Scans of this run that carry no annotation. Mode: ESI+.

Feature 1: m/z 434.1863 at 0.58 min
m/z, Rel. Int.
127.0873, 183
129.1006, 75
159.0575, 71
169.0957, 192
201.0787, 84
232.1317, 71
234.0401, 60
257.1989, 55
267.1867, 77
291.0205, 71
292.1053, 64
323.0339, 71
328.1346, 71
335.1004, 57
337.9919, 77
347.1915, 64
417.1632, 57
434.1894, 999

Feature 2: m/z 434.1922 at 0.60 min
m/z, Rel. Int.
81.0322, 107
123.0437, 81
133.9891, 89
151.0896, 107
173.1493, 154
177.1130, 76
186.0508, 94
187.0696, 78
201.0839, 78
203.0626, 70
249.0795, 107
258.2007, 89
342.1458, 78
350.0049, 68
357.2240, 76
390.1797, 70
432.2529, 76
434.1894, 999

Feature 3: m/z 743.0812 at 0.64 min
m/z, Rel. Int.
122.0537, 83
166.0820, 156
175.8014, 69
270.0685, 93
320.9425, 97
351.4237, 86
375.0510, 121
459.0005, 83
499.0203, 66
512.9810, 76
555.9527, 80
559.7881, 66
595.0918, 93
603.2210, 86
643.9173, 114
644.0067, 999
645.0182, 66
681.1631, 83

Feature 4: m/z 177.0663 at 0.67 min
m/z, Rel. Int.
91.0496, 63
100.0760, 61
114.9693, 61
119.0504, 95
131.0694, 87
132.0701, 90
133.0775, 130
170.9481, 53
177.0644, 999

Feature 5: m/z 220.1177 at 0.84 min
m/z, Rel. Int.
85.0626, 87
86.0955, 93
124.0737, 99
134.9612, 93
160.0987, 70
161.0511, 64
163.0403, 107
175.0849, 67
184.0975, 67
191.0622, 128
202.1054, 238
202.1308, 96
203.1114, 70
212.1130, 99
220.1195, 999

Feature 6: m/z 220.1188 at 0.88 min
m/z, Rel. Int.
88.0847, 65
90.0401, 58
90.0564, 138
102.9692, 53
116.0328, 55
120.9825, 83
124.0738, 65
132.0977, 58
154.9467, 55
160.1207, 75
173.1300, 108
175.0882, 50
184.1017, 58
193.0346, 143
202.1069, 176
218.1047, 78
220.1192, 999

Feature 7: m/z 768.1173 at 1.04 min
m/z, Rel. Int.
130.0649, 999
131.0703, 83
278.0601, 83
331.9535, 111
455.9909, 74
473.9066, 98
524.9188, 58
540.0327, 83
621.9069, 58
622.0240, 550
623.0393, 58
650.4900, 89
655.1141, 71
673.0600, 89
703.9801, 65
706.9853, 61
712.9357, 61
729.9436, 71

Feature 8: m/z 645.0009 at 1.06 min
m/z, Rel. Int.
143.0534, 290
248.1391, 999
322.2399, 451
333.9498, 258
389.7527, 532
430.7863, 258
444.8887, 354
454.1179, 532
500.2447, 500
518.0117, 306
527.2786, 500
533.1020, 338
582.0004, 274
589.0660, 306
617.9589, 290
633.5511, 290

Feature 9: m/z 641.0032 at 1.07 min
m/z, Rel. Int.
290.9228, 726
314.9883, 431
437.9908, 999
454.8384, 386
459.9690, 863
463.1841, 500
483.9186, 409
487.5192, 659
514.9033, 454
515.3075, 749
539.9928, 454
556.0336, 818
599.9004, 409
602.0350, 772
603.1014, 568
616.6011, 363
640.9955, 908

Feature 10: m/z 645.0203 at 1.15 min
m/z, Rel. Int.
155.0839, 999
296.8427, 733
302.8902, 799
356.9868, 766
381.0674, 633
402.9077, 733
489.2893, 599
538.0126, 533
545.7957, 533
582.9922, 733
593.0614, 666
641.1429, 832
641.4946, 533

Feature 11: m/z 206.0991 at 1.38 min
m/z, Rel. Int.
103.0565, 88
115.0500, 122
118.0632, 156
128.0716, 63
132.0855, 81
135.9414, 72
143.0787, 92
144.0801, 115
146.0581, 480
147.0638, 54
159.0898, 106
159.9610, 50
160.0758, 92
165.1084, 56
170.0615, 201
184.9616, 47
188.0700, 999
189.0655, 61

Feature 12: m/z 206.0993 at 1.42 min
m/z, Rel. Int.
130.0722, 70
132.0792, 145
143.0695, 41
144.0809, 88
146.0594, 290
162.0996, 45
188.0701, 999
189.0727, 121
201.0182, 55

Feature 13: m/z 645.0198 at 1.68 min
m/z, Rel. Int.
173.0777, 444
177.0750, 621
192.8841, 577
263.8865, 444
361.9493, 510
393.0113, 577
402.0667, 821
408.8355, 688
430.2455, 621
441.8561, 666
444.9156, 999
451.3030, 510
457.8470, 466
468.7698, 488
511.5685, 710
514.7578, 422
532.1207, 510
594.2789, 444

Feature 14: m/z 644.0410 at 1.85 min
m/z, Rel. Int.
117.0714, 755
228.9100, 511
291.9549, 755
331.9538, 577
346.8639, 644
371.0155, 577
383.1704, 755
387.0644, 533
502.0078, 755
514.5988, 533
524.8047, 533
534.8392, 622
553.7698, 999
555.6116, 555
557.5906, 711
573.0652, 511
578.6804, 599
602.0316, 489

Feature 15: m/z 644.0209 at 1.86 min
m/z, Rel. Int.
146.9817, 205
332.9032, 232
356.1236, 232
372.4099, 223
391.2047, 312
435.9100, 223
487.1052, 321
487.7117, 232
496.5049, 294
502.9276, 303
511.8822, 285
527.8762, 205
543.1264, 205
602.0152, 285
603.0420, 321
641.0013, 999
641.2681, 205
641.5093, 259

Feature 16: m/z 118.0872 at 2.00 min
m/z, Rel. Int.
76.9273, 54
96.4911, 102
118.0850, 999

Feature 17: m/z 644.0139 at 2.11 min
m/z, Rel. Int.
163.0076, 73
289.9130, 62
298.9717, 70
310.9971, 99
350.0815, 132
363.1050, 75
406.2236, 96
442.5222, 67
505.0486, 62
528.1530, 83
541.2328, 67
545.0546, 62
563.7562, 88
602.0278, 80
616.9390, 65
622.0287, 78
641.0138, 60
644.0146, 999

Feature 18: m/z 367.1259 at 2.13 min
m/z, Rel. Int.
130.0710, 76
173.0320, 84
189.0458, 197
207.0537, 68
232.9302, 76
233.0667, 194
255.0128, 84
277.0968, 249
321.1239, 999
322.1239, 205
322.8949, 89
329.1267, 84
333.0290, 105
342.0867, 71
348.2007, 84
357.2265, 107
357.8613, 123
365.1812, 100

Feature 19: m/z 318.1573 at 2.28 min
m/z, Rel. Int.
86.0960, 96
102.0903, 677
103.1003, 102
115.0377, 156
123.1138, 156
144.0469, 134
147.0440, 112
155.1092, 118
159.1127, 89
175.1195, 147
227.2055, 99
230.0721, 121
244.0232, 77
248.0091, 102
256.1140, 80
266.9767, 99
316.2130, 999
318.1527, 581

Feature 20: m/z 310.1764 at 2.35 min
m/z, Rel. Int.
86.0879, 70
88.0392, 72
100.0755, 415
120.0831, 72
152.0346, 54
177.0983, 105
179.1412, 75
184.0724, 89
228.9453, 61
234.8730, 70
238.9825, 68
251.1419, 56
257.0657, 58
259.0150, 54
265.1866, 61
281.0553, 79
293.1565, 70
310.1746, 999

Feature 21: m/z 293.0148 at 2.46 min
m/z, Rel. Int.
81.0723, 106
91.0539, 97
100.0850, 109
117.0126, 88
120.0817, 82
121.0592, 106
123.1187, 103
130.0737, 73
146.0556, 100
147.0782, 82
193.1379, 106
202.1054, 206
217.1925, 85
222.1464, 91
270.0437, 103
275.2359, 125
280.9155, 158
293.0167, 999

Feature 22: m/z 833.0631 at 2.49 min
m/z, Rel. Int.
293.0133, 999
294.0172, 129
295.0081, 65
311.0292, 44
563.0392, 142
564.0403, 48
565.0404, 74

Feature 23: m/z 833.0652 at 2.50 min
m/z, Rel. Int.
293.0136, 999
294.0175, 117
295.0075, 60
343.0099, 42
563.0367, 108
577.5942, 46

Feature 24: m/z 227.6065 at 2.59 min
m/z, Rel. Int.
79.0229, 316
124.9901, 266
126.0457, 233
135.0478, 266
139.1837, 316
142.9966, 225
145.0191, 291
153.9565, 341
161.0650, 483
167.0314, 183
180.0983, 300
183.0842, 300
195.0561, 158
199.0772, 283
205.0899, 999
207.0511, 708
209.1129, 142

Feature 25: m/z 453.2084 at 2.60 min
m/z, Rel. Int.
86.0951, 54
116.0732, 66
138.0020, 49
163.0243, 38
166.0488, 66
182.0493, 55
254.1071, 49
271.1632, 45
286.2677, 40
296.9562, 46
303.1316, 52
332.0474, 48
349.1776, 43
359.2484, 54
385.2001, 57
404.6838, 41
451.2132, 550
453.2087, 999

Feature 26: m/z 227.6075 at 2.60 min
m/z, Rel. Int.
84.9587, 185
101.0583, 157
142.9962, 157
145.0146, 147
148.0599, 239
161.0643, 239
163.0264, 277
166.0516, 147
174.0698, 233
180.9109, 223
181.0388, 299
183.0808, 668
187.0348, 174
189.0426, 293
205.0891, 999
206.0898, 174
207.0553, 548
212.0602, 185

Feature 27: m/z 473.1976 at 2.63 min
m/z, Rel. Int.
165.0697, 63
181.1083, 63
208.9850, 71
229.1211, 96
236.1166, 79
274.8930, 68
283.9774, 79
288.2021, 93
294.9022, 66
309.1411, 96
328.2941, 123
355.1315, 82
426.0585, 104
436.9409, 104
443.0599, 85
446.2080, 71
458.1470, 66
473.1934, 999

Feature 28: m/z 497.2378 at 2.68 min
m/z, Rel. Int.
146.0640, 77
224.1118, 68
251.0843, 58
252.0312, 87
261.1097, 81
286.1418, 60
294.0960, 58
311.1335, 83
312.9692, 83
317.0599, 77
336.9716, 64
385.2137, 137
440.8083, 72
463.2330, 68
465.2119, 58
484.5313, 70
495.2397, 701
497.2341, 999

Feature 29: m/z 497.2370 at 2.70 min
m/z, Rel. Int.
173.0585, 44
188.0052, 58
194.0478, 54
204.9887, 46
215.1109, 57
226.9999, 46
273.0521, 44
282.0843, 73
286.1360, 54
288.8338, 65
318.1786, 52
385.2271, 65
475.1255, 47
479.2318, 49
481.7176, 65
495.2364, 376
495.3062, 47
497.2356, 999

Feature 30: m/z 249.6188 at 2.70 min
m/z, Rel. Int.
102.8895, 167
148.0581, 157
152.0656, 213
161.0659, 715
163.0263, 294
174.0739, 203
183.0792, 345
189.0416, 269
196.0851, 188
207.0271, 137
207.0537, 751
208.0508, 132
227.0623, 177
227.1048, 999
230.0498, 157
233.0674, 462
233.1496, 142
234.1815, 147

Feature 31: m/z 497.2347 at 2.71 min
m/z, Rel. Int.
385.2059, 69
437.2295, 110
495.2423, 999
497.2404, 358

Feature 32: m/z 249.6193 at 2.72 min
m/z, Rel. Int.
126.0430, 99
129.0991, 160
149.0610, 123
149.1087, 154
161.0639, 185
163.0260, 197
172.8107, 117
174.0750, 160
179.0795, 173
183.0810, 352
201.0642, 173
207.0562, 271
208.0018, 129
227.1082, 999
233.0689, 370
235.0428, 148

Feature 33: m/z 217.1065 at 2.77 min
m/z, Rel. Int.
101.0593, 72
111.0464, 182
118.0632, 69
129.1035, 113
137.0619, 104
147.0599, 69
155.0699, 153
157.0248, 49
173.0783, 165
187.0732, 58
188.0677, 84
196.2298, 58
206.0880, 110
217.1080, 999

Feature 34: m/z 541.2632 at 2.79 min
m/z, Rel. Int.
118.0692, 37
150.0366, 35
249.1265, 30
256.9971, 33
262.0200, 29
301.0517, 29
307.0275, 32
353.1018, 42
361.1006, 29
461.7157, 33
475.6652, 28
489.1888, 31
520.2629, 32
528.4948, 35
538.2852, 32
539.2311, 34
539.2747, 223
541.2622, 999

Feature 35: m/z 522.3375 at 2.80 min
m/z, Rel. Int.
89.0598, 453
133.0858, 435
177.1123, 210
221.1384, 61
265.1614, 42
503.3064, 999
504.3099, 190
505.3124, 49
520.3325, 901
522.3366, 56

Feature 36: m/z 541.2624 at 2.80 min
m/z, Rel. Int.
145.0316, 39
170.0589, 45
215.0059, 63
269.1260, 35
287.1287, 43
350.2131, 49
407.0482, 36
426.0360, 56
436.9008, 57
437.2286, 39
481.2594, 84
481.2973, 40
482.2617, 95
538.7585, 45
539.1725, 57
539.2129, 49
539.2692, 751
541.2589, 999

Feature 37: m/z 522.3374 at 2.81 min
m/z, Rel. Int.
89.0593, 477
133.0857, 493
134.0897, 51
177.1113, 158
221.1389, 62
265.1627, 40
503.3062, 999
504.3110, 209
505.3154, 71
520.3326, 999

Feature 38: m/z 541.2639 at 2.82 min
m/z, Rel. Int.
481.2601, 102
539.2684, 999
541.2640, 130

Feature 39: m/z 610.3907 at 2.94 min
m/z, Rel. Int.
89.0595, 189
133.0857, 214
177.1116, 92
591.3600, 413
592.3629, 116
608.3846, 999
610.3901, 66

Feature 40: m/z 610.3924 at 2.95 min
m/z, Rel. Int.
89.0596, 179
133.0858, 196
177.1125, 104
591.3595, 439
592.3615, 127
608.3859, 999
610.3902, 62

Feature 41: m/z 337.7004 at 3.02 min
m/z, Rel. Int.
89.0600, 999
133.0869, 626
144.0614, 132
144.0753, 110
152.0592, 177
167.0943, 175
174.0757, 172
175.0958, 124
177.1159, 191
188.0950, 158
218.1000, 161
233.0686, 298
251.0826, 148
252.0876, 148
307.6669, 107
329.1879, 215
329.7003, 121
330.1821, 164

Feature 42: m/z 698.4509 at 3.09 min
m/z, Rel. Int.
89.0598, 340
133.0858, 331
177.1117, 75
679.4115, 301
680.4255, 96
696.4370, 999

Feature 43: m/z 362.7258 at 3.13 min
m/z, Rel. Int.
80.0552, 107
87.0354, 68
89.0590, 730
90.0647, 103
102.0678, 153
124.0817, 86
133.0855, 999
134.0902, 57
155.0981, 259
164.1031, 103
170.0980, 53
177.1100, 384
199.1199, 109
200.1295, 63
235.0358, 80
239.1560, 71
258.9931, 56
334.9392, 57

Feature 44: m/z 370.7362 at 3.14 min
m/z, Rel. Int.
87.0456, 104
89.0599, 671
102.0693, 120
124.0815, 112
133.0857, 999
155.0968, 461
164.1050, 79
168.1059, 78
175.0974, 137
177.1117, 568
178.1151, 85
199.1265, 269
221.1384, 205
243.1457, 136
349.0087, 87
362.2221, 143
362.7226, 93
369.1824, 120

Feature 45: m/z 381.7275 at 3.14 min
m/z, Rel. Int.
89.0591, 873
102.0686, 184
133.0840, 999
144.0746, 293
155.1003, 212
164.1042, 144
166.0922, 339
177.1132, 517
188.1041, 887
210.1181, 479
221.1361, 290
232.1267, 356
233.0715, 210
251.0801, 278
265.1677, 255
362.7320, 235
373.2140, 588
373.7158, 167

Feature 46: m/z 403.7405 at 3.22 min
m/z, Rel. Int.
89.0583, 999
124.0803, 124
133.0851, 751
144.0761, 139
166.0917, 233
177.1131, 273
188.0993, 193
193.0514, 203
199.1249, 139
210.1054, 117
221.1373, 191
254.1415, 156
265.1630, 164
384.2378, 265
384.7363, 159
393.2573, 104
395.2283, 397
402.2054, 104

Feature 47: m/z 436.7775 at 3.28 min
m/z, Rel. Int.
80.0533, 87
89.0587, 848
131.0693, 56
133.0859, 999
144.0771, 77
146.0937, 90
155.0968, 159
166.0970, 60
177.1114, 533
188.0998, 60
199.1254, 215
210.1168, 90
221.1367, 319
230.1672, 70
243.1533, 136
265.1613, 68
428.2566, 145
428.7617, 68

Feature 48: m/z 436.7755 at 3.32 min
m/z, Rel. Int.
89.0608, 999
103.0373, 114
109.0560, 118
122.9565, 205
124.0818, 243
133.0849, 732
162.9467, 128
166.0879, 180
177.1159, 212
199.1300, 236
221.1411, 330
241.1821, 114
259.1220, 132
265.1606, 121
293.0753, 114
384.2414, 111
428.7744, 132
435.2152, 166

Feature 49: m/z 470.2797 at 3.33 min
m/z, Rel. Int.
89.0603, 587
102.0694, 73
133.0856, 999
166.0908, 72
177.1140, 107
199.1262, 162
210.1167, 198
221.1380, 179
232.1281, 152
265.1614, 201
283.1801, 93
450.2753, 123
450.7757, 70
459.2906, 182
461.2669, 297
461.7783, 94
462.2718, 108
467.8051, 69

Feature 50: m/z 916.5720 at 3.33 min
m/z, Rel. Int.
81.0333, 207
87.0451, 262
131.0705, 107
133.0873, 328
153.0853, 118
177.1113, 296
181.0928, 147
219.1351, 165
221.1404, 110
332.9027, 97
407.2758, 107
441.2584, 121
566.3498, 100
659.3947, 100
698.8304, 100
899.5640, 126
900.5561, 131
916.5741, 999

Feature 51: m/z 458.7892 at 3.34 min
m/z, Rel. Int.
87.0427, 86
89.0593, 999
102.0665, 184
131.0695, 85
133.0856, 967
144.0770, 129
146.0949, 174
155.0971, 224
175.0984, 132
177.1124, 873
188.1136, 90
199.1246, 273
221.1388, 352
222.1430, 103
243.1511, 225
265.1637, 185
450.2657, 263
457.2328, 205

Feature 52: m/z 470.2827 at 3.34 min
m/z, Rel. Int.
80.0577, 184
89.0596, 498
90.0612, 134
102.0682, 149
133.0852, 999
166.0901, 388
177.1139, 673
178.1176, 159
188.1002, 293
221.1355, 138
232.1263, 147
265.1676, 124
450.2791, 159
450.7835, 266
459.2935, 206
461.2669, 539
461.7698, 277
470.2782, 194

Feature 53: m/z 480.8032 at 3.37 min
m/z, Rel. Int.
80.0548, 101
87.0476, 66
89.0590, 999
131.0759, 110
133.0854, 703
144.0766, 104
155.0994, 348
177.1129, 563
194.1377, 65
199.1269, 286
221.1365, 222
232.1289, 87
265.1638, 144
287.6904, 66
339.2047, 62
353.2162, 65
370.2270, 72
479.2412, 87

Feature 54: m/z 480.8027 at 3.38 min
m/z, Rel. Int.
80.0544, 95
87.0454, 232
89.0592, 999
107.0745, 104
133.0852, 814
134.0890, 84
155.0978, 149
166.0894, 177
175.0962, 84
177.1120, 659
199.1267, 258
210.1043, 86
221.1387, 380
243.1540, 262
265.1576, 100
287.1768, 104
472.7928, 117
479.2480, 155

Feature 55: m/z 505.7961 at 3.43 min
m/z, Rel. Int.
87.0406, 194
89.0598, 999
117.0947, 149
124.0800, 289
133.0881, 826
134.0845, 119
144.0768, 319
155.0953, 221
166.0883, 257
177.1148, 448
189.1062, 100
193.0506, 197
210.1215, 89
211.1043, 92
384.6964, 105
468.2672, 108
485.2802, 105
503.3181, 124

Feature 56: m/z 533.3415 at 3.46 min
m/z, Rel. Int.
89.0605, 912
133.0857, 999
149.0244, 235
155.0989, 197
177.1118, 599
188.1050, 228
193.0510, 508
210.1147, 155
237.0773, 272
259.0146, 91
298.1677, 110
317.7054, 101
516.3206, 208
524.8287, 516
525.3239, 405
527.3060, 455
531.2859, 92
533.3376, 132

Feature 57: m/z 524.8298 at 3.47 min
m/z, Rel. Int.
87.0418, 92
89.0589, 999
102.0677, 127
133.0853, 452
134.0885, 139
144.0754, 92
146.0934, 90
175.0974, 122
177.1134, 311
180.0720, 120
199.1271, 193
212.1384, 92
243.1525, 122
276.1456, 94
300.1498, 92
516.3084, 118
516.8215, 118
523.2714, 181

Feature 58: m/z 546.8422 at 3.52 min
m/z, Rel. Int.
89.0598, 641
103.0403, 160
114.0521, 96
133.0858, 999
177.1116, 534
178.1139, 123
188.1109, 112
199.1253, 411
208.1419, 131
210.1159, 190
221.1388, 115
243.1497, 203
429.0590, 91
442.2596, 99
500.5065, 123
506.7380, 96
532.3597, 91
545.2816, 115

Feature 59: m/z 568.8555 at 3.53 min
m/z, Rel. Int.
89.0594, 448
133.0846, 999
175.1004, 117
177.1102, 540
199.1285, 186
221.1357, 324
230.1517, 188
232.1312, 106
243.1575, 270
254.1477, 145
265.1642, 322
283.1740, 110
287.1479, 123
317.6996, 119
353.2246, 136
560.8378, 177
567.3080, 413
568.8492, 240

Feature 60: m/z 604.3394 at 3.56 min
m/z, Rel. Int.
89.0583, 105
133.0857, 264
133.9235, 82
177.1111, 301
193.0464, 77
221.1393, 137
232.1335, 209
254.1439, 164
276.1563, 144
509.8843, 89
593.3474, 449
593.8464, 341
594.3405, 97
601.3196, 194
601.8574, 564
602.2950, 92
602.3613, 527
604.3406, 999

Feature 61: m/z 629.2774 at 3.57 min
m/z, Rel. Int.
83.0456, 66
133.0856, 115
143.0694, 99
153.0709, 68
193.0518, 76
196.9018, 66
206.9252, 66
209.1104, 66
334.1570, 74
352.2438, 99
365.1546, 82
500.0246, 68
621.0142, 74
625.7863, 101
626.3538, 389
626.8544, 405
627.3455, 232
629.2783, 999

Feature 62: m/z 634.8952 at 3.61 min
m/z, Rel. Int.
89.0610, 487
117.0707, 149
133.0883, 999
166.0906, 169
177.1106, 571
201.1135, 124
221.1332, 127
243.1543, 352
254.0393, 124
256.9709, 124
265.1624, 231
282.1002, 127
295.6923, 324
309.1963, 152
631.3689, 177
631.8581, 194
633.3420, 287
634.8923, 141

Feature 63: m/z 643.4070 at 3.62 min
m/z, Rel. Int.
89.0591, 458
102.0670, 93
133.0855, 729
134.0893, 114
177.1137, 357
221.1389, 125
232.1252, 72
265.1674, 75
274.1805, 90
295.6922, 114
429.1131, 72
634.8920, 483
635.3928, 395
635.8992, 88
637.3765, 243
637.8807, 126
638.8788, 76
643.4087, 999

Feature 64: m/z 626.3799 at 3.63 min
m/z, Rel. Int.
89.0603, 105
133.0850, 91
177.1123, 71
221.1388, 85
245.9334, 60
246.9267, 41
247.9354, 41
331.9494, 52
478.0005, 41
541.0036, 70
615.3495, 41
623.0334, 999
624.0380, 252

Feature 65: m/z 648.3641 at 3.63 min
m/z, Rel. Int.
87.0452, 267
89.0604, 329
133.0843, 776
134.0870, 172
146.0946, 209
149.0209, 172
168.1086, 176
177.1181, 194
210.1166, 209
237.0796, 176
254.1452, 205
298.1689, 183
623.0408, 194
623.8726, 179
637.8751, 333
645.8815, 999
646.3964, 355
648.3646, 560

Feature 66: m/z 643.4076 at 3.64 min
m/z, Rel. Int.
87.0461, 126
89.0609, 488
131.0693, 131
133.0860, 836
144.0766, 313
177.1109, 643
210.1146, 185
221.1350, 206
243.1500, 126
471.1588, 155
626.3930, 265
634.8946, 560
635.3932, 571
636.3982, 131
637.3723, 480
637.8812, 163
641.5197, 131
643.4031, 999

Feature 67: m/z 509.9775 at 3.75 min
m/z, Rel. Int.
89.0601, 999
122.0638, 129
133.0834, 542
155.0954, 192
166.0946, 284
177.1132, 688
188.1025, 238
199.1277, 430
210.1194, 304
221.1339, 202
239.7903, 129
243.1511, 155
259.1551, 132
270.8395, 185
276.1611, 291
298.1508, 129
309.1894, 169
397.2341, 162

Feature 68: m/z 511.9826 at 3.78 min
m/z, Rel. Int.
89.0593, 538
124.0831, 263
133.0841, 999
144.0751, 150
146.0948, 133
155.1001, 449
166.0902, 172
177.1124, 363
199.1247, 211
210.1187, 258
219.1160, 118
221.1382, 130
265.1685, 182
277.8129, 113
284.1412, 133
303.1807, 110
393.2148, 118
506.2927, 123

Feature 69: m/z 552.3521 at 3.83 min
m/z, Rel. Int.
80.0547, 204
87.0427, 167
89.0582, 714
124.0826, 246
133.0858, 999
134.0878, 109
155.1005, 209
177.1103, 854
183.1165, 109
199.1307, 265
221.1350, 167
265.0092, 120
300.1881, 109
305.3533, 151
336.8813, 128
435.0067, 128
446.0764, 142
540.6888, 109

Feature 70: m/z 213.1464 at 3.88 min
m/z, Rel. Int.
88.9528, 54
107.0724, 45
108.0880, 48
121.1034, 48
125.9873, 61
141.9785, 64
143.9983, 64
149.9416, 36
165.9534, 50
170.1593, 50
172.9589, 93
190.9228, 50
195.1287, 188
196.1356, 86
213.1463, 999

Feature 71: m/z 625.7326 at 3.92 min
m/z, Rel. Int.
212.9160, 45
243.9424, 51
245.9345, 53
246.9197, 44
247.9363, 50
248.9184, 41
267.9392, 42
289.9432, 59
331.9512, 49
393.9687, 53
455.9858, 69
475.9923, 41
477.9877, 71
540.0059, 158
558.0182, 65
622.0282, 999
623.0321, 555
624.0347, 109

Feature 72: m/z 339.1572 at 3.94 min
m/z, Rel. Int.
87.0450, 75
139.1076, 70
171.1383, 87
175.0270, 75
175.1089, 61
196.0854, 106
225.0746, 68
254.9434, 73
257.0853, 89
289.1675, 66
291.2053, 70
296.1368, 61
302.0867, 77
304.9457, 66
318.0532, 68
324.1412, 61
337.1645, 103
339.1555, 999

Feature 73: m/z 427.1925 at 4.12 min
m/z, Rel. Int.
84.0502, 92
91.0572, 109
140.0345, 102
150.0996, 122
165.1268, 122
175.1346, 119
223.1335, 105
298.2396, 105
306.1696, 89
336.2379, 99
365.1398, 132
365.1635, 135
367.1645, 92
373.2635, 99
410.2981, 119
425.0847, 122
425.1983, 92
427.1969, 999

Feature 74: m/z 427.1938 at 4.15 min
m/z, Rel. Int.
83.0492, 83
131.0673, 83
135.1191, 72
147.1209, 83
162.9639, 98
165.1270, 98
181.0799, 80
217.0303, 75
220.0793, 92
264.0063, 83
290.9220, 83
300.1746, 80
341.1248, 109
343.2552, 103
368.2233, 92
425.0788, 77
425.1867, 123
427.1931, 999

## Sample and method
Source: Homo sapiens
Mass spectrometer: maXis
Study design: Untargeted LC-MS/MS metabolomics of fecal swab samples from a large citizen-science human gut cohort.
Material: feces
Extract: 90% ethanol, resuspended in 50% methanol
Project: AmericanGut3K dataset
Keywords: Fecal
